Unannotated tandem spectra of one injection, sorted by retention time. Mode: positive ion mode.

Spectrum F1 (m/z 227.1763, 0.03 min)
100.112 Th, 63; 117.138 Th, 2; 191.106 Th, 2; 199.038 Th, 2; 199.074 Th, 2; 209.164 Th, 42; 227.175 Th, 100

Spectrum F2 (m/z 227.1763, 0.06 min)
83.085 Th, 2; 100.112 Th, 60; 117.138 Th, 3; 185.060 Th, 2; 199.038 Th, 2; 199.075 Th, 3; 199.112 Th, 2; 209.059 Th, 2; 209.095 Th, 2; 209.116 Th, 2;
209.164 Th, 37; 227.175 Th, 100

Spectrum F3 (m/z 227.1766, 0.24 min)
100.112 Th, 61; 117.138 Th, 3; 183.079 Th, 1; 199.075 Th, 3; 199.110 Th, 2; 209.061 Th, 2; 209.097 Th, 2; 209.164 Th, 37; 227.175 Th, 100

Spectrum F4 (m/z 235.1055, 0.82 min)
111.053 Th, 16; 121.101 Th, 2; 123.081 Th, 2; 131.974 Th, 2; 149.096 Th, 2; 151.038 Th, 43; 159.117 Th, 2; 161.096 Th, 3; 175.075 Th, 2; 175.112 Th, 3;
175.149 Th, 2; 189.091 Th, 2; 189.127 Th, 2; 189.164 Th, 2; 193.086 Th, 2; 193.122 Th, 2; 207.103 Th, 2; 217.085 Th, 3; 217.122 Th, 3; 217.159 Th, 3;
227.014 Th, 3; 235.107 Th, 100

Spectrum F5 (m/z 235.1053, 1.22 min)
111.053 Th, 18; 119.085 Th, 1; 123.080 Th, 1; 133.101 Th, 2; 151.038 Th, 52; 161.096 Th, 2; 175.075 Th, 2; 175.112 Th, 2; 175.148 Th, 2; 177.091 Th, 1;
179.106 Th, 1; 189.054 Th, 1; 189.090 Th, 3; 189.127 Th, 2; 193.086 Th, 2; 193.122 Th, 2; 207.101 Th, 1; 217.013 Th, 2; 217.086 Th, 2; 217.121 Th, 3;
217.159 Th, 3; 235.106 Th, 100

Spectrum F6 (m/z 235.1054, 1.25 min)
111.053 Th, 21; 119.085 Th, 1; 121.100 Th, 1; 147.116 Th, 2; 149.094 Th, 2; 151.038 Th, 49; 151.074 Th, 2; 161.095 Th, 1; 175.074 Th, 2; 175.111 Th, 3;
189.091 Th, 3; 189.126 Th, 2; 189.162 Th, 2; 193.084 Th, 1; 193.121 Th, 2; 207.064 Th, 1; 207.101 Th, 2; 217.047 Th, 1; 217.085 Th, 2; 217.120 Th, 4;
217.157 Th, 2; 235.105 Th, 100

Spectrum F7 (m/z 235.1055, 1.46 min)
111.053 Th, 16; 123.079 Th, 1; 137.058 Th, 2; 147.116 Th, 2; 149.095 Th, 1; 151.038 Th, 49; 161.095 Th, 1; 161.130 Th, 1; 175.074 Th, 1; 175.110 Th, 3;
175.147 Th, 2; 177.090 Th, 2; 179.106 Th, 2; 189.089 Th, 2; 189.126 Th, 2; 207.100 Th, 1; 217.011 Th, 2; 217.047 Th, 1; 217.085 Th, 3; 217.120 Th, 3;
217.158 Th, 3; 235.104 Th, 100

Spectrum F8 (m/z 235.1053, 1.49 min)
85.065 Th, 1; 111.053 Th, 16; 133.100 Th, 1; 137.059 Th, 1; 147.116 Th, 1; 151.038 Th, 49; 151.075 Th, 1; 175.075 Th, 2; 175.111 Th, 3; 175.147 Th, 2;
177.090 Th, 2; 189.090 Th, 2; 189.126 Th, 2; 193.085 Th, 1; 193.121 Th, 2; 207.101 Th, 1; 207.137 Th, 1; 217.012 Th, 4; 217.086 Th, 2; 217.121 Th, 4;
217.158 Th, 3; 235.105 Th, 100

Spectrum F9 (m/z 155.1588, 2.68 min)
91.054 Th, 16; 92.060 Th, 28; 93.066 Th, 2; 109.064 Th, 2; 121.098 Th, 76; 155.159 Th, 100

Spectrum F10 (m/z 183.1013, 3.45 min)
95.085 Th, 5; 99.044 Th, 20; 105.033 Th, 5; 109.064 Th, 6; 119.085 Th, 4; 123.044 Th, 7; 123.080 Th, 22; 125.059 Th, 4; 127.074 Th, 4; 137.059 Th, 6;
137.096 Th, 19; 141.053 Th, 3; 141.091 Th, 19; 147.079 Th, 3; 151.037 Th, 4; 155.084 Th, 4; 155.106 Th, 15; 155.973 Th, 4; 165.053 Th, 4; 165.091 Th, 33;
169.049 Th, 16; 183.103 Th, 100

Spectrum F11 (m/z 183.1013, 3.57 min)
93.070 Th, 3; 95.085 Th, 5; 99.044 Th, 16; 105.033 Th, 5; 109.064 Th, 5; 119.085 Th, 3; 123.043 Th, 8; 123.080 Th, 27; 125.059 Th, 3; 127.075 Th, 7;
137.059 Th, 12; 137.096 Th, 13; 141.054 Th, 4; 141.091 Th, 12; 155.047 Th, 5; 155.085 Th, 5; 155.106 Th, 11; 155.973 Th, 3; 165.054 Th, 6; 165.090 Th, 26;
169.049 Th, 3; 183.103 Th, 100

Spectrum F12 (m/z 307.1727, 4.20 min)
185.136 Th, 100; 186.139 Th, 8; 307.173 Th, 76

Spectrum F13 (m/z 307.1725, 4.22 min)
185.136 Th, 100; 186.139 Th, 8; 307.173 Th, 78

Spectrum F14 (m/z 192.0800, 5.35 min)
63.015 Th, 1; 85.913 Th, 1; 119.028 Th, 1; 127.111 Th, 5; 132.045 Th, 1; 146.104 Th, 1; 158.161 Th, 1; 167.083 Th, 1; 169.064 Th, 40; 192.079 Th, 100

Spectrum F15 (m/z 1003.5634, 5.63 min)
53.959 Th, 5; 55.945 Th, 5; 58.971 Th, 4; 114.960 Th, 5; 260.198 Th, 5; 299.358 Th, 5; 354.381 Th, 8; 395.107 Th, 5; 408.666 Th, 5; 415.082 Th, 5;
457.152 Th, 5; 493.263 Th, 21; 525.363 Th, 5; 533.286 Th, 15; 551.298 Th, 29; 748.413 Th, 8; 749.229 Th, 5; 886.119 Th, 5; 1003.560 Th, 100

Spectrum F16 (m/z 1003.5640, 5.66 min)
58.915 Th, 4; 75.044 Th, 4; 75.883 Th, 4; 107.091 Th, 4; 121.956 Th, 4; 141.945 Th, 5; 143.830 Th, 5; 165.204 Th, 5; 233.857 Th, 4; 256.284 Th, 5;
435.674 Th, 5; 457.680 Th, 4; 475.248 Th, 13; 493.259 Th, 21; 533.286 Th, 17; 551.302 Th, 31; 565.316 Th, 5; 609.344 Th, 7; 627.793 Th, 5; 932.754 Th, 5;
971.665 Th, 4; 1003.561 Th, 100

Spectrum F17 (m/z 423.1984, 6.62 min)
135.081 Th, 3; 193.083 Th, 4; 195.100 Th, 3; 207.101 Th, 4; 221.078 Th, 4; 223.093 Th, 4; 237.108 Th, 6; 239.089 Th, 4; 251.125 Th, 5; 253.104 Th, 3;
265.107 Th, 5; 305.170 Th, 5; 309.130 Th, 5; 309.168 Th, 5; 319.152 Th, 8; 319.188 Th, 5; 363.177 Th, 8; 379.171 Th, 4; 387.178 Th, 4; 391.171 Th, 5;
405.187 Th, 4; 423.194 Th, 100

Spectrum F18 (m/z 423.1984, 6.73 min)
184.083 Th, 4; 207.100 Th, 4; 223.095 Th, 3; 225.074 Th, 5; 237.110 Th, 6; 239.088 Th, 5; 249.111 Th, 4; 251.125 Th, 5; 263.126 Th, 4; 267.121 Th, 4;
295.115 Th, 4; 305.171 Th, 4; 309.168 Th, 6; 319.152 Th, 6; 319.190 Th, 4; 349.163 Th, 4; 363.177 Th, 8; 377.194 Th, 6; 379.207 Th, 6; 387.179 Th, 4;
391.172 Th, 7; 423.194 Th, 100

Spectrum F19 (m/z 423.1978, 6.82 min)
179.068 Th, 5; 221.115 Th, 6; 223.095 Th, 7; 239.090 Th, 5; 251.089 Th, 6; 253.103 Th, 5; 263.126 Th, 6; 265.105 Th, 4; 265.141 Th, 3; 267.082 Th, 4;
305.171 Th, 6; 319.151 Th, 4; 319.186 Th, 5; 329.766 Th, 3; 349.163 Th, 4; 363.178 Th, 8; 363.215 Th, 4; 364.030 Th, 3; 377.193 Th, 3; 391.172 Th, 8;
405.189 Th, 5; 423.192 Th, 100

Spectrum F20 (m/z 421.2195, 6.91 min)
113.059 Th, 2; 122.868 Th, 2; 127.125 Th, 2; 161.968 Th, 2; 169.789 Th, 2; 186.891 Th, 2; 221.079 Th, 3; 223.095 Th, 4; 237.109 Th, 3; 249.112 Th, 3;
251.089 Th, 2; 263.124 Th, 2; 277.141 Th, 3; 305.172 Th, 3; 323.150 Th, 2; 333.167 Th, 4; 333.204 Th, 4; 361.160 Th, 6; 361.199 Th, 5; 377.192 Th, 4;
403.210 Th, 6; 421.221 Th, 100

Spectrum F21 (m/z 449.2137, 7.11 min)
51.079 Th, 3; 61.908 Th, 3; 74.926 Th, 3; 81.014 Th, 3; 97.955 Th, 3; 128.069 Th, 3; 137.059 Th, 3; 251.088 Th, 3; 277.102 Th, 3; 291.123 Th, 3;
291.157 Th, 5; 321.126 Th, 4; 333.166 Th, 6; 334.849 Th, 4; 389.190 Th, 7; 403.203 Th, 4; 417.191 Th, 4; 431.242 Th, 8; 449.207 Th, 100

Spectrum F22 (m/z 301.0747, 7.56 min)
67.898 Th, 3; 108.071 Th, 3; 207.053 Th, 6; 227.141 Th, 4; 231.101 Th, 5; 237.186 Th, 3; 240.231 Th, 68; 241.159 Th, 6; 243.134 Th, 4; 255.171 Th, 8;
255.209 Th, 4; 259.168 Th, 5; 273.148 Th, 5; 283.132 Th, 4; 283.166 Th, 10; 301.071 Th, 100

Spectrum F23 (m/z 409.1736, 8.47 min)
89.031 Th, 11; 95.086 Th, 12; 109.101 Th, 11; 137.096 Th, 12; 169.878 Th, 12; 170.219 Th, 11; 173.096 Th, 12; 183.138 Th, 12; 195.101 Th, 14; 202.805 Th, 11;
209.116 Th, 20; 225.110 Th, 13; 237.111 Th, 13; 253.108 Th, 20; 280.068 Th, 13; 308.719 Th, 12; 369.249 Th, 12; 373.199 Th, 14; 409.176 Th, 100

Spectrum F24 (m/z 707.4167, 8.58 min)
55.943 Th, 5; 75.000 Th, 5; 84.104 Th, 5; 178.179 Th, 6; 261.730 Th, 6; 533.921 Th, 7; 563.370 Th, 10; 635.396 Th, 75; 707.423 Th, 100

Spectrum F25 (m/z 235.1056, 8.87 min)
111.053 Th, 23; 151.039 Th, 58; 152.042 Th, 2; 235.106 Th, 100

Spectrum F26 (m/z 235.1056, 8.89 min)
111.053 Th, 19; 151.039 Th, 50; 152.042 Th, 2; 235.106 Th, 100

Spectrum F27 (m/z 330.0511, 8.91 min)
100.075 Th, 2; 289.024 Th, 4; 307.035 Th, 57; 325.045 Th, 100; 330.049 Th, 15

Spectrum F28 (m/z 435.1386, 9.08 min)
243.046 Th, 2; 257.061 Th, 3; 369.081 Th, 2; 371.096 Th, 2; 389.106 Th, 13; 394.110 Th, 12; 407.117 Th, 50; 412.123 Th, 100; 430.133 Th, 73; 435.140 Th, 10

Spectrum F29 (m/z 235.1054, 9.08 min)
111.053 Th, 16; 151.039 Th, 45; 235.106 Th, 100

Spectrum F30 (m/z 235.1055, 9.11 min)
111.053 Th, 16; 151.038 Th, 46; 235.105 Th, 100

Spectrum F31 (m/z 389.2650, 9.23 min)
50.069 Th, 2; 66.884 Th, 2; 95.085 Th, 2; 123.116 Th, 2; 147.833 Th, 2; 159.081 Th, 2; 174.108 Th, 2; 177.128 Th, 2; 199.059 Th, 2; 215.141 Th, 3;
307.004 Th, 2; 353.243 Th, 2; 389.268 Th, 100

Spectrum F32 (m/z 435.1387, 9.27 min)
312.946 Th, 4; 321.142 Th, 9; 353.090 Th, 3; 369.080 Th, 14; 387.090 Th, 3; 389.106 Th, 27; 394.107 Th, 3; 407.117 Th, 100; 412.122 Th, 26; 430.133 Th, 17

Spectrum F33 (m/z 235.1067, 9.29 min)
111.053 Th, 17; 151.038 Th, 46; 235.105 Th, 100

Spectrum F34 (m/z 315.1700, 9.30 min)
114.961 Th, 4; 153.102 Th, 4; 154.108 Th, 39; 155.112 Th, 3; 170.085 Th, 75; 171.089 Th, 5; 181.086 Th, 2; 186.164 Th, 4; 315.170 Th, 100

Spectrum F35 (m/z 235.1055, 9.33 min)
111.053 Th, 30; 151.039 Th, 82; 235.106 Th, 100

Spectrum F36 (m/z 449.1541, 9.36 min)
91.087 Th, 3; 99.080 Th, 3; 107.085 Th, 3; 119.086 Th, 3; 147.969 Th, 3; 148.023 Th, 3; 165.091 Th, 3; 181.859 Th, 3; 200.249 Th, 3; 257.061 Th, 3;
271.076 Th, 3; 299.001 Th, 9; 313.018 Th, 18; 317.013 Th, 5; 327.031 Th, 8; 355.210 Th, 4; 383.095 Th, 9; 403.121 Th, 16; 408.125 Th, 11; 421.132 Th, 71;
426.137 Th, 100; 444.148 Th, 77

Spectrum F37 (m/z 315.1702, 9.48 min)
114.961 Th, 3; 153.102 Th, 3; 154.108 Th, 35; 170.085 Th, 62; 181.087 Th, 2; 186.165 Th, 4; 187.111 Th, 2; 283.114 Th, 2; 315.170 Th, 100

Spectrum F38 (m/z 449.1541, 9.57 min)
243.047 Th, 3; 257.062 Th, 2; 271.079 Th, 3; 336.983 Th, 6; 365.085 Th, 3; 381.081 Th, 3; 383.096 Th, 7; 385.110 Th, 3; 393.045 Th, 12; 403.122 Th, 23;
408.125 Th, 13; 421.133 Th, 100; 426.138 Th, 97; 439.144 Th, 2; 444.149 Th, 86; 449.155 Th, 14

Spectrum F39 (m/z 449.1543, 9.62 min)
365.087 Th, 2; 383.096 Th, 8; 385.109 Th, 3; 401.108 Th, 2; 403.122 Th, 23; 408.126 Th, 7; 421.133 Th, 100; 426.138 Th, 63; 444.149 Th, 52; 449.156 Th, 8

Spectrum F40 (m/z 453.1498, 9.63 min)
193.031 Th, 6; 209.025 Th, 6; 233.081 Th, 6; 234.070 Th, 23; 235.078 Th, 31; 248.085 Th, 36; 249.093 Th, 17; 262.102 Th, 7; 288.983 Th, 7; 289.090 Th, 7;
289.120 Th, 6; 290.132 Th, 11; 315.035 Th, 8; 327.035 Th, 8; 329.049 Th, 7; 341.048 Th, 7; 350.177 Th, 7; 412.121 Th, 6; 425.129 Th, 27; 430.133 Th, 24;
448.145 Th, 100; 453.154 Th, 9

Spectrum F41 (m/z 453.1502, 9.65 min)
193.032 Th, 7; 233.027 Th, 6; 233.082 Th, 6; 234.070 Th, 29; 235.078 Th, 33; 248.085 Th, 44; 249.093 Th, 15; 262.102 Th, 9; 288.984 Th, 8; 289.087 Th, 6;
290.132 Th, 12; 313.019 Th, 8; 315.034 Th, 9; 327.035 Th, 10; 329.051 Th, 6; 341.049 Th, 8; 369.081 Th, 8; 425.129 Th, 38; 430.134 Th, 26; 443.142 Th, 7;
448.145 Th, 100; 453.150 Th, 8

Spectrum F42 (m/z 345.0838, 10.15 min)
56.992 Th, 1; 90.933 Th, 1; 102.956 Th, 1; 107.119 Th, 1; 120.966 Th, 1; 121.101 Th, 1; 123.117 Th, 1; 130.035 Th, 1; 135.117 Th, 1; 141.106 Th, 1;
154.852 Th, 1; 163.075 Th, 2; 182.973 Th, 1; 189.127 Th, 1; 208.832 Th, 1; 276.894 Th, 1; 285.189 Th, 2; 327.232 Th, 2; 345.085 Th, 100

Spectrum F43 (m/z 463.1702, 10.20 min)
379.101 Th, 3; 397.111 Th, 8; 399.126 Th, 2; 417.137 Th, 21; 422.142 Th, 10; 435.148 Th, 100; 440.153 Th, 77; 458.164 Th, 71; 463.170 Th, 11

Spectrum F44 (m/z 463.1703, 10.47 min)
381.115 Th, 3; 397.111 Th, 13; 415.121 Th, 3; 417.137 Th, 25; 420.128 Th, 2; 422.140 Th, 5; 435.148 Th, 100; 440.153 Th, 30; 453.160 Th, 2; 458.164 Th, 25

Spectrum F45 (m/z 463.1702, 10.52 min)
381.116 Th, 3; 397.112 Th, 13; 399.126 Th, 2; 415.124 Th, 3; 417.138 Th, 23; 435.148 Th, 100; 440.153 Th, 21; 458.164 Th, 18; 463.175 Th, 3

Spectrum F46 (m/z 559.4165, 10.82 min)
59.081 Th, 30; 65.883 Th, 32; 95.085 Th, 31; 109.101 Th, 41; 111.906 Th, 33; 123.081 Th, 35; 133.977 Th, 33; 154.016 Th, 42; 161.059 Th, 33; 164.162 Th, 32;
184.857 Th, 32; 390.194 Th, 34; 403.239 Th, 33; 412.312 Th, 100; 414.884 Th, 41; 440.179 Th, 36; 446.169 Th, 33; 543.252 Th, 38

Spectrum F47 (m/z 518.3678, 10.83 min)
117.054 Th, 4; 121.101 Th, 2; 135.117 Th, 3; 159.065 Th, 100; 247.243 Th, 3; 265.251 Th, 9; 381.299 Th, 70; 518.374 Th, 93

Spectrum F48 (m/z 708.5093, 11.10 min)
59.929 Th, 22; 80.895 Th, 19; 97.869 Th, 16; 103.951 Th, 17; 146.163 Th, 20; 311.736 Th, 30; 316.172 Th, 19; 495.263 Th, 100; 551.323 Th, 69; 607.385 Th, 31;
627.922 Th, 19; 679.639 Th, 28

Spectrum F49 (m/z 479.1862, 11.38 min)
191.036 Th, 17; 246.090 Th, 22; 247.098 Th, 14; 260.106 Th, 55; 261.114 Th, 28; 274.122 Th, 50; 275.129 Th, 19; 282.993 Th, 7; 286.986 Th, 7; 288.137 Th, 10;
301.003 Th, 8; 315.159 Th, 8; 316.168 Th, 20; 327.055 Th, 11; 339.054 Th, 13; 341.069 Th, 8; 355.086 Th, 9; 395.116 Th, 10; 451.164 Th, 50; 456.170 Th, 24;
469.172 Th, 9; 474.180 Th, 100

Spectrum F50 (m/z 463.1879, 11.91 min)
50.005 Th, 1; 52.014 Th, 1; 69.041 Th, 1; 90.905 Th, 1; 110.883 Th, 1; 127.059 Th, 1; 251.304 Th, 1; 264.276 Th, 1; 283.100 Th, 1; 306.821 Th, 1;
383.312 Th, 17; 463.187 Th, 100

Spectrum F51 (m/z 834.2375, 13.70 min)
91.057 Th, 31; 149.044 Th, 19; 167.055 Th, 62; 221.084 Th, 12; 225.042 Th, 30; 239.094 Th, 98; 240.095 Th, 22; 241.092 Th, 25; 285.008 Th, 22; 299.060 Th, 100;
300.061 Th, 38; 301.058 Th, 44; 303.018 Th, 12; 344.974 Th, 15; 355.068 Th, 84; 356.069 Th, 36; 357.067 Th, 54; 359.027 Th, 42; 360.027 Th, 25; 361.025 Th, 26;
373.079 Th, 20; 417.032 Th, 11

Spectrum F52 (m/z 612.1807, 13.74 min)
91.057 Th, 39; 149.044 Th, 8; 167.055 Th, 28; 239.094 Th, 54; 240.095 Th, 17; 241.091 Th, 26; 268.977 Th, 9; 285.009 Th, 19; 286.010 Th, 11; 287.009 Th, 14;
299.061 Th, 36; 300.061 Th, 19; 301.058 Th, 33; 303.019 Th, 12; 305.018 Th, 10; 355.069 Th, 58; 356.069 Th, 37; 357.067 Th, 100; 373.077 Th, 9; 375.077 Th, 21;
417.033 Th, 8; 420.992 Th, 21

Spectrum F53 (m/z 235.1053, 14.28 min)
111.053 Th, 18; 131.974 Th, 2; 147.081 Th, 1; 151.038 Th, 49; 175.075 Th, 1; 175.111 Th, 2; 189.090 Th, 1; 189.127 Th, 1; 193.123 Th, 1; 211.926 Th, 3;
217.085 Th, 2; 217.120 Th, 2; 226.894 Th, 2; 235.106 Th, 100

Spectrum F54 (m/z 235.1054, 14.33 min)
111.053 Th, 19; 113.963 Th, 1; 131.974 Th, 1; 133.100 Th, 1; 151.038 Th, 48; 161.132 Th, 1; 175.075 Th, 1; 175.112 Th, 1; 177.090 Th, 1; 179.107 Th, 1;
189.090 Th, 2; 189.127 Th, 2; 211.927 Th, 2; 217.086 Th, 2; 217.121 Th, 2; 217.157 Th, 1; 226.891 Th, 2; 235.106 Th, 100

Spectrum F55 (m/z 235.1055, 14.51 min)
111.053 Th, 17; 131.974 Th, 1; 151.038 Th, 46; 175.074 Th, 1; 175.111 Th, 2; 175.148 Th, 1; 179.105 Th, 1; 189.091 Th, 1; 193.121 Th, 1; 207.101 Th, 1;
211.927 Th, 1; 217.085 Th, 2; 217.121 Th, 2; 217.159 Th, 1; 224.899 Th, 1; 235.106 Th, 100

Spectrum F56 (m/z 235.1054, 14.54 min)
111.053 Th, 18; 133.100 Th, 1; 151.039 Th, 49; 175.074 Th, 1; 175.111 Th, 1; 175.148 Th, 1; 179.106 Th, 1; 189.090 Th, 1; 211.927 Th, 2; 217.085 Th, 1;
217.121 Th, 2; 217.157 Th, 1; 235.106 Th, 100

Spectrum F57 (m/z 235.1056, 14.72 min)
111.053 Th, 16; 119.085 Th, 1; 135.080 Th, 1; 151.038 Th, 47; 159.116 Th, 1; 175.111 Th, 1; 189.091 Th, 1; 189.127 Th, 1; 211.928 Th, 1; 217.085 Th, 3;
217.122 Th, 2; 217.159 Th, 1; 235.106 Th, 100

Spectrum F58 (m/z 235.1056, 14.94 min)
111.053 Th, 19; 151.038 Th, 52; 175.076 Th, 1; 175.112 Th, 1; 193.085 Th, 1; 193.123 Th, 1; 211.927 Th, 1; 217.085 Th, 1; 217.122 Th, 2; 235.106 Th, 100

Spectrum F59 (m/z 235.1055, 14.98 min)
111.053 Th, 18; 151.038 Th, 50; 161.095 Th, 1; 175.075 Th, 1; 175.111 Th, 2; 177.091 Th, 1; 189.090 Th, 2; 193.121 Th, 1; 203.070 Th, 1; 211.927 Th, 1;
217.085 Th, 1; 217.121 Th, 2; 217.158 Th, 2; 235.106 Th, 100

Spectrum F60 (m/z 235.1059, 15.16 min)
111.053 Th, 16; 133.100 Th, 1; 151.038 Th, 45; 167.987 Th, 1; 170.890 Th, 1; 175.076 Th, 1; 175.112 Th, 1; 177.092 Th, 1; 179.107 Th, 2; 181.229 Th, 1;
183.094 Th, 1; 189.091 Th, 2; 189.127 Th, 2; 193.085 Th, 2; 193.122 Th, 2; 207.081 Th, 2; 207.102 Th, 2; 217.050 Th, 2; 217.086 Th, 3; 217.123 Th, 3;
217.158 Th, 1; 235.106 Th, 100

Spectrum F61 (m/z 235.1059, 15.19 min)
111.053 Th, 17; 151.038 Th, 44; 161.095 Th, 1; 161.132 Th, 2; 165.090 Th, 1; 168.022 Th, 1; 175.075 Th, 1; 175.147 Th, 1; 179.106 Th, 2; 189.127 Th, 2;
189.164 Th, 1; 191.106 Th, 2; 193.086 Th, 2; 193.121 Th, 1; 207.066 Th, 1; 207.082 Th, 1; 207.101 Th, 2; 217.086 Th, 3; 217.122 Th, 3; 217.159 Th, 1;
235.106 Th, 100

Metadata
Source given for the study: environmental samples
Mass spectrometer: LTQ Orbitrap Elite
Material: sea spray aerosol on filter
Dataset: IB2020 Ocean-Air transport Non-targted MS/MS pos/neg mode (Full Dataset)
